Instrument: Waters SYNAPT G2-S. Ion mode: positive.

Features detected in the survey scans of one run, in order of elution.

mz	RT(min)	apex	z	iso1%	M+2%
192.925	3.39	1.0e2	-	-	-
150.968	3.42	1.7e2	-	-	-
189.986	3.42	1.6e2	-	-	-
187.934	3.42	1.4e2	-	-	-
228.873	3.42	1.2e2	-	-	-
371.103	3.42	1.1e2	-	-	-
208.913	3.42	1.1e2	-	-	-
196.133	3.44	1.8e2	-	-	-
198.910	3.44	1.4e2	-	-	-
248.906	3.44	1.3e2	-	-	-
185.912	3.44	1.2e2	-	-	-
216.922	3.44	1.2e2	-	-	-
194.999	3.44	1.1e2	-	-	-
238.886	3.44	1.1e2	-	-	-
216.932	3.44	1.1e2	-	-	-
232.889	3.44	1.0e2	-	-	-
246.863	3.45	2.8e2	-	-	-
178.132	3.45	1.6e2	-	-	-
248.953	3.45	1.5e2	-	-	-
273.879	3.45	1.1e2	-	-	-
154.979	3.45	9.8e1	-	-	-
232.954	3.45	9.7e1	-	-	-
296.850	3.45	9.2e1	-	-	-
160.917	3.45	9.1e1	-	-	-
156.076	3.45	9.1e1	-	-	-
136.953	3.47	1.8e2	-	-	-
171.977	3.47	1.7e2	-	-	-
190.964	3.47	1.7e2	-	-	-
230.930	3.47	1.5e2	-	-	-
209.928	3.47	1.5e2	-	-	-
134.975	3.47	1.1e2	-	-	-
118.967	3.47	1.1e2	-	-	-
204.931	3.47	9.7e1	-	-	-
226.874	3.47	9.3e1	-	-	-
244.937	3.49	2.2e2	-	-	-
248.899	3.49	2.0e2	-	-	-
135.956	3.49	1.7e2	-	-	-
192.911	3.49	1.5e2	-	-	-
186.185	3.49	1.4e2	-	-	-
264.897	3.49	1.4e2	-	-	-
